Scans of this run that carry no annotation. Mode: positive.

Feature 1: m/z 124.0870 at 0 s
83.0564 (100), 124.0873 (74), 82.0530 (60), 96.0685 (6)

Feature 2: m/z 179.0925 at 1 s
137.0822 (100), 179.0927 (19), 95.0608 (15), 161.0823 (3), 120.0558 (3)

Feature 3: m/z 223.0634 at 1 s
223.0632 (100), 89.0603 (84), 133.0856 (41), 195.1227 (31), 149.0233 (21), 177.0551 (7), 151.0960 (5)

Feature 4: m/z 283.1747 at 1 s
89.0602 (100), 133.0858 (64), 283.1747 (35), 177.1121 (18)

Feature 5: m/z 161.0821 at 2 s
161.0824 (100), 120.0558 (83), 93.0452 (39), 121.0637 (21), 95.0609 (16), 96.0448 (16), 79.0296 (15), 119.0605 (14), 134.0713 (13), 111.0558 (8), 108.0563 (6), 92.0500 (6), 107.0609 (3)

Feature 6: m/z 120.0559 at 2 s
120.0558 (100), 79.0297 (50), 93.0451 (39), 92.0579 (5), 85.9681 (3)

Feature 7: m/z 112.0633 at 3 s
112.0634 (100), 83.0609 (28), 86.0243 (4), 84.0446 (4), 95.0608 (3)

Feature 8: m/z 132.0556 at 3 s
91.0296 (100), 132.0558 (28), 105.0448 (26), 80.0501 (11), 86.0971 (7)

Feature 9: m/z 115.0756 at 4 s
97.0652 (100), 115.0756 (54), 87.0557 (10), 79.0548 (9), 97.1017 (7)

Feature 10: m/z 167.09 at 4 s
125.0823 (100), 167.0927 (18), 149.0234 (16), 107.0859 (4)

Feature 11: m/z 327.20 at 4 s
89.0602 (100), 133.0860 (79), 327.2006 (42), 177.1119 (28)

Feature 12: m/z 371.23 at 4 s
355.0692 (100), 89.0603 (73), 133.0860 (70), 285.0094 (46), 371.2251 (42), 91.0577 (35), 177.1119 (25), 273.7268 (6), 331.3318 (5), 298.3322 (5), 169.9632 (5), 295.7863 (4), 263.0661 (4), 82.0080 (4), 99.0268 (4)

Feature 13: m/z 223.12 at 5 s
89.0601 (100), 133.0858 (90), 195.1228 (69), 149.0233 (43), 177.0549 (16), 198.0722 (8), 184.0316 (7)

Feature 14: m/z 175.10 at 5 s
87.0446 (100), 130.0327 (13), 88.0221 (12), 96.3902 (4)

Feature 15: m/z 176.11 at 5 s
82.0532 (100), 95.0611 (36), 135.0792 (34), 120.0561 (13), 134.0717 (12), 108.0693 (8), 88.0481 (8), 116.9787 (7)

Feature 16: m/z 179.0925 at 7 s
137.0822 (100), 179.0927 (17), 95.0608 (17), 161.0823 (4)

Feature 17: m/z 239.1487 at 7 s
89.0602 (100), 133.0860 (49), 239.1498 (12)

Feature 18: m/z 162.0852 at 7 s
117.9799 (100), 116.9721 (75), 114.9565 (46), 132.9668 (30), 115.9643 (30), 133.9746 (14), 98.9617 (6), 102.9566 (5), 75.9459 (5), 92.9485 (4), 150.9774 (4), 99.9694 (3)

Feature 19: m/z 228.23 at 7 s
163.9649 (100), 228.2320 (77), 119.9754 (36), 132.9905 (20), 181.9750 (18), 145.9546 (17), 142.9911 (16), 116.9520 (12), 134.9624 (10), 186.9811 (10), 118.9676 (6), 204.9113 (5), 163.9423 (4), 113.9633 (4), 114.9806 (4), 181.9518 (4), 222.9047 (4), 141.9831 (4), 117.9595 (3), 186.9559 (3)

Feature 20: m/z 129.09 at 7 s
118.9675 (100), 105.9554 (11), 88.9689 (11), 123.9658 (10), 84.0813 (10), 100.9571 (10), 86.0068 (10), 116.9721 (6), 87.9451 (5), 113.9639 (5), 114.9717 (5), 90.9480 (4), 120.9652 (4), 111.9684 (4), 87.9564 (3)

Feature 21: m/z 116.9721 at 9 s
100.1124 (100), 116.9722 (72), 113.9638 (50), 87.0045 (15), 94.0123 (12), 98.9617 (8), 75.9360 (4), 103.0176 (4), 92.9487 (3)

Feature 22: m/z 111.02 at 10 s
88.0047 (100), 97.0099 (84), 87.0045 (9), 106.0151 (7), 78.9991 (3)

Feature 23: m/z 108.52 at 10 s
86.0069 (100), 88.0047 (20), 97.0100 (15), 95.0122 (11), 77.0017 (7), 85.0074 (6)

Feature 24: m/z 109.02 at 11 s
86.0069 (100), 95.0121 (20), 88.0047 (10), 97.0099 (9), 89.0025 (5), 98.0077 (5), 77.0019 (4), 88.9533 (4)

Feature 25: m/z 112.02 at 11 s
89.0025 (100), 98.0077 (81), 88.9529 (29), 88.0048 (7), 106.9633 (6), 97.0100 (5), 107.0128 (5)

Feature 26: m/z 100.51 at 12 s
89.0025 (100), 98.0077 (72), 88.0048 (5), 76.9335 (3)

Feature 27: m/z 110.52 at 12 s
87.0046 (100), 88.0047 (18), 97.0099 (12), 96.0097 (10), 77.9993 (7), 90.9482 (3)

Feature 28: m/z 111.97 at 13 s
89.0025 (100), 98.0077 (74), 88.9529 (60), 111.9687 (21), 106.9632 (12), 88.0047 (8), 97.0100 (8), 107.0128 (7)

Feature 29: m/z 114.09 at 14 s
90.9482 (100), 114.0916 (42), 108.9586 (13)

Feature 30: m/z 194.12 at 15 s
194.1176 (100), 170.9729 (52), 135.0440 (25), 141.9708 (16), 142.9783 (13), 188.9246 (9), 107.0495 (7), 82.9338 (3), 118.9544 (2)

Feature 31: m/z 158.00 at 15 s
125.0026 (100), 106.9922 (51), 111.9686 (51), 97.0081 (23), 129.9792 (17), 102.0916 (6), 139.9632 (5), 78.9976 (5), 88.9529 (5)

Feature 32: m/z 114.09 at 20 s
90.9482 (100), 114.0916 (55), 108.9586 (16)

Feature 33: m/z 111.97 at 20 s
88.9529 (100), 89.0025 (75), 98.0076 (59), 111.9686 (27), 106.9635 (17), 88.0046 (3)

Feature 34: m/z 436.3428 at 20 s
149.0236 (100), 167.0343 (38), 391.2822 (11), 279.1580 (10), 402.0605 (6), 383.7947 (6), 79.0208 (5)

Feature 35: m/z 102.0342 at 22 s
79.0185 (100), 97.0080 (83), 88.0237 (52), 90.0010 (21), 99.0065 (13), 78.9977 (7), 91.0011 (5), 84.0446 (4), 85.0287 (4)

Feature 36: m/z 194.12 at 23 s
194.1175 (100), 170.9731 (40), 135.0440 (21), 141.9700 (11), 142.9780 (10), 188.9245 (7), 107.0494 (5), 156.9571 (2), 170.9139 (2), 82.9336 (2)

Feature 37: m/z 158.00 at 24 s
125.0026 (100), 106.9923 (48), 111.9687 (45), 97.0080 (29), 129.9787 (20), 102.0918 (8), 88.9532 (5), 78.9976 (4)

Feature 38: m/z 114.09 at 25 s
90.9482 (100), 114.0915 (55), 108.9585 (16)

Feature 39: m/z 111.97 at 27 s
89.0025 (100), 88.9529 (96), 98.0076 (47), 107.0011 (32), 102.0222 (23), 111.9684 (21), 106.9630 (12), 107.0132 (5)

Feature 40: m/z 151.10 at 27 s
128.0193 (100), 100.0247 (33), 146.0295 (17), 89.0601 (17), 105.0037 (14), 110.0090 (13), 118.0351 (11), 86.9932 (7), 82.0145 (5), 149.0082 (4)

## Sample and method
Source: Homo sapiens
Mass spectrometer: Q Exactive
Study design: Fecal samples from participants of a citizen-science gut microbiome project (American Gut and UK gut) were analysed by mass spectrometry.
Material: feces
Method: Q Exactive
Title: AMG SeedGrant
